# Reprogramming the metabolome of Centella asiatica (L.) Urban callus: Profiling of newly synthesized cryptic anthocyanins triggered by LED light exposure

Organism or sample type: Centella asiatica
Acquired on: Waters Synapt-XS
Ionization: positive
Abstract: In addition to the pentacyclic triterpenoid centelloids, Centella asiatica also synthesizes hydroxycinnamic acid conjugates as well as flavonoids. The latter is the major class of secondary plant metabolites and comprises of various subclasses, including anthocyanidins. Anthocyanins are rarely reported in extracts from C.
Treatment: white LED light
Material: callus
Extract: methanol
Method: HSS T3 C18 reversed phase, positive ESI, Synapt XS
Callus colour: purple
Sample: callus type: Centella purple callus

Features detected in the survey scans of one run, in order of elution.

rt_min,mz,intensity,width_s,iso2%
7.27,391.243,1.5e3,3,7
7.27,441.275,7.0e2,5,-
7.28,312.220,9.9e2,3,-
7.29,405.149,7.2e2,2,23
7.29,389.178,8.6e3,3,-
7.29,377.144,7.5e2,5,-
7.30,367.195,1.5e4,3,3
7.30,231.071,1.7e3,3,-
7.30,249.084,1.1e3,3,-
7.30,405.154,9.4e2,3,-
7.30,349.181,3.6e3,3,4
7.30,384.222,1.6e3,3,7
7.30,331.169,9.0e2,3,-
7.31,243.157,1.5e3,3,-
7.35,502.261,1.1e3,3,7
7.35,507.218,8.9e2,3,-
7.39,229.122,2.6e3,3,-
7.42,231.135,2.5e3,2,-
7.44,227.160,1.0e3,3,-
7.46,284.122,1.4e3,2,-
7.46,163.091,1.1e3,2,-
7.51,367.194,5.1e3,3,4
7.51,272.138,1.1e3,3,-
7.52,389.179,3.4e3,3,-
7.54,410.147,9.8e2,3,-
7.58,365.169,8.0e2,3,-
7.58,370.205,7.7e2,4,-
7.59,263.165,9.5e2,3,-
7.60,447.181,3.6e3,3,6
7.64,197.099,9.1e2,3,-
7.65,405.214,1.2e3,3,-
7.67,310.122,1.9e4,3,3
7.67,177.072,3.1e3,3,-
7.68,429.173,1.6e3,3,11
7.68,516.260,7.7e2,3,-
7.69,447.185,1.8e3,2,-
7.71,425.241,4.3e3,5,5
7.71,447.223,1.7e3,6,-
7.72,229.122,4.8e3,3,5
7.72,181.114,1.8e3,3,-
7.74,355.138,9.4e2,3,-
7.78,535.159,8.6e2,5,-
7.81,440.253,1.2e3,3,-
7.81,405.214,1.1e4,3,5
7.82,445.210,4.3e3,3,-
7.84,425.242,6.0e3,3,4
7.84,447.224,1.7e3,3,7
7.85,218.123,8.7e2,3,-
7.87,423.220,1.5e3,3,-
7.90,447.184,1.0e3,3,-
7.90,476.223,8.4e2,3,-
7.90,481.177,1.1e3,2,-
7.92,425.243,6.9e3,3,4
7.92,447.224,2.0e3,3,6
7.92,398.203,9.6e2,3,-
7.97,243.156,1.8e3,3,-
7.97,209.148,1.4e3,2,-
7.98,446.208,5.2e3,3,-
7.98,163.091,2.8e3,3,-
7.99,411.166,1.6e3,3,-
7.99,405.214,9.6e2,3,16
7.99,447.212,9.2e2,3,-
8.00,451.164,3.8e3,3,4
8.01,177.072,8.3e2,3,-
8.01,195.083,1.4e3,2,-
8.01,445.210,1.1e3,3,-
8.01,460.188,1.6e3,3,-
8.01,465.146,8.0e2,3,-
8.04,209.148,1.8e3,3,-
8.11,183.110,2.1e3,2,-
8.12,462.205,9.3e2,2,-
8.16,405.214,7.9e3,2,4
8.16,445.210,2.9e3,3,-
8.16,446.209,2.5e3,3,-
8.16,163.091,8.2e2,3,-
8.17,451.164,1.8e3,3,-
8.18,340.192,4.7e3,3,-
8.18,345.148,4.7e3,3,3
8.18,231.073,1.6e3,3,-
8.18,243.137,1.5e3,3,-
8.18,386.145,7.3e2,3,-
8.19,261.148,1.3e3,3,-
8.19,209.148,2.0e3,2,-
8.21,470.203,3.4e3,2,10
8.25,250.130,1.4e3,3,-
8.25,250.132,1.4e3,3,-
8.26,177.072,1.6e3,3,-
8.27,369.151,5.7e3,3,-
8.27,459.226,2.5e3,4,-
8.27,454.270,1.7e3,4,-
8.27,316.252,1.0e3,2,-
8.33,252.111,9.5e2,2,-
8.33,470.203,5.1e3,2,6
8.35,413.176,4.8e3,2,8
8.35,251.093,1.2e3,2,-
8.37,431.193,1.0e3,3,-
8.43,227.160,9.6e2,3,-
8.44,211.164,3.9e3,2,-
8.45,459.226,1.5e3,2,-
8.45,437.240,8.2e2,2,-
8.47,466.227,9.5e2,2,-
8.48,413.177,3.9e4,2,5
8.48,251.093,7.7e2,3,-
8.48,352.193,1.3e3,3,-
8.49,357.149,1.0e3,3,-
8.52,195.120,3.2e3,2,-
8.53,478.236,3.5e3,2,6
8.53,483.193,4.3e3,3,-
8.53,163.091,9.1e2,3,-
8.56,448.224,1.9e3,2,6
8.56,453.180,1.6e3,3,-
8.56,395.170,7.9e2,2,-
8.57,165.107,8.9e2,2,-
8.59,387.142,1.3e3,3,-
8.59,404.181,9.0e2,3,-
8.59,211.164,2.9e3,2,-
8.59,404.185,8.2e2,2,-
8.62,163.091,2.0e3,2,-
8.63,446.207,2.1e3,3,-
8.63,451.163,1.6e3,2,-
8.66,252.193,7.8e2,3,-
8.66,211.164,8.7e3,2,2
8.66,446.149,1.4e3,3,-
8.67,424.163,2.4e3,3,6
8.68,276.153,1.4e4,2,4
8.69,431.193,1.7e3,3,5
8.69,426.237,7.7e2,3,-
8.71,446.209,1.7e3,2,11
8.72,451.163,1.5e3,3,-
8.73,374.180,1.3e3,2,-
8.74,475.227,8.0e2,3,-
8.76,368.190,1.6e3,3,-
8.76,373.146,2.2e3,3,-
8.85,346.172,1.1e3,3,8
8.85,393.116,1.3e3,2,-
8.86,388.160,1.2e3,3,-
8.88,505.219,7.1e2,3,-
8.89,211.164,2.5e4,2,-
8.90,252.195,1.5e3,2,-
8.96,245.151,1.0e4,2,-
8.98,377.219,9.1e2,3,-
8.98,417.215,1.4e3,2,-
8.98,412.256,8.0e2,2,-
8.99,243.135,1.0e4,2,-
8.99,261.148,5.3e3,2,-
8.99,215.138,1.4e3,3,-
9.00,415.162,1.3e3,2,-
9.01,464.203,3.5e3,3,10
9.01,163.092,1.9e3,2,-
9.01,469.159,2.5e3,3,-
9.04,387.144,1.7e3,2,-
9.05,325.139,7.8e2,3,-
9.05,354.209,2.6e3,2,-
9.06,359.164,1.4e3,2,-
9.08,556.331,1.5e3,1,-
9.10,533.233,1.8e3,2,-
9.11,528.284,7.8e2,3,-
9.16,204.124,4.3e3,2,7
9.22,517.183,1.6e3,3,-
9.22,499.169,2.2e3,3,-
9.23,459.226,2.4e3,3,8
9.23,437.243,1.5e3,3,-
9.24,359.166,2.5e4,2,2
9.24,354.209,1.9e4,3,3
9.24,231.072,6.2e3,3,-
9.25,479.147,4.2e3,2,5
9.25,497.160,3.3e3,2,-
9.25,319.169,2.6e3,3,5
9.25,375.141,1.3e3,3,-
9.25,695.336,7.4e2,3,-
9.25,249.085,1.8e3,3,-
9.25,290.114,1.5e3,3,-
9.25,461.136,1.3e3,2,-
9.26,459.189,8.9e2,2,-
9.27,386.264,1.3e3,2,-
9.28,429.213,1.7e3,2,-
9.28,424.256,9.5e2,2,-
9.29,245.151,1.1e4,2,-
9.32,555.167,1.5e3,3,9
9.32,550.210,1.9e3,3,11
9.33,459.226,8.1e2,3,10
9.35,387.143,2.1e3,2,-
9.35,480.290,9.8e2,3,9
9.38,181.104,1.0e4,3,-
9.38,451.164,5.6e3,2,4
9.38,429.180,4.1e3,2,5
9.38,446.208,1.5e3,2,-
9.39,319.172,7.0e2,3,-
9.39,354.209,3.9e3,2,3
9.39,231.072,1.6e3,3,-
9.39,319.168,8.2e2,3,-
9.40,359.165,4.2e3,3,5
9.43,211.117,5.9e3,2,-
9.43,481.177,4.6e3,3,6
9.43,476.222,2.2e3,2,-
9.48,388.197,3.2e3,2,5
9.48,393.152,1.4e3,2,-
9.50,403.196,1.2e3,2,-
9.50,358.185,9.9e2,3,-
9.53,549.213,1.8e3,3,-
